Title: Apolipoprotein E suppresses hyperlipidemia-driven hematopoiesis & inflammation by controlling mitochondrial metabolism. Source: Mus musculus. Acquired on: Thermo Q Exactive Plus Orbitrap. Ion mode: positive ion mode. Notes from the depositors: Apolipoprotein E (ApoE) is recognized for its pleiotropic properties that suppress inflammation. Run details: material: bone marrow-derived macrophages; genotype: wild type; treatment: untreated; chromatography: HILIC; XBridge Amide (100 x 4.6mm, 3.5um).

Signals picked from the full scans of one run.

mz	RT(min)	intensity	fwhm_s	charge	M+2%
243.002	4.80	7.4e4	37	-	-
812.607	4.80	5.9e4	29	-	-
331.061	4.83	1.3e5	93	-	-
144.065	4.83	1.0e5	25	-	-
310.186	4.83	6.4e4	22	-	-
536.165	4.83	6.3e4	34	-	-
346.331	4.85	3.4e5	64	1	-
351.158	4.85	3.2e5	59	-	-
445.232	4.85	3.1e5	76	1	-
434.312	4.85	3.0e5	61	-	-
161.092	4.85	2.8e5	20	-	-
315.227	4.85	2.1e5	24	-	-
253.141	4.85	2.1e5	56	-	-
301.187	4.85	2.1e5	52	-	-
222.149	4.85	2.1e5	99	-	-
199.108	4.85	1.8e5	127	-	-
724.526	4.85	1.8e5	52	-	-
210.053	4.85	1.5e5	76	-	-
422.195	4.85	1.2e5	59	-	-
391.243	4.85	1.1e5	14	-	-
372.347	4.85	9.8e4	51	-	-
313.212	4.85	9.0e4	14	-	-
394.163	4.85	8.7e4	7	-	-
281.136	4.85	8.3e4	29	-	-
228.232	4.85	8.2e4	63	-	-
303.247	4.85	7.8e4	30	-	-
315.087	4.85	7.7e4	52	-	-
752.554	4.85	7.4e4	35	-	-
482.020	4.85	7.3e4	15	-	-
265.105	4.85	7.2e4	36	-	-
253.105	4.85	7.0e4	51	-	-
192.123	4.85	6.7e4	34	-	-
317.170	4.85	6.5e4	17	-	-
488.358	4.85	5.9e4	9	-	-
453.280	4.85	5.8e4	9	-	-
810.598	4.88	2.5e5	66	-	-
301.176	4.88	2.3e5	62	-	-
794.603	4.88	1.8e5	49	-	-
164.967	4.88	1.5e5	67	-	-
343.222	4.88	1.4e5	24	-	-
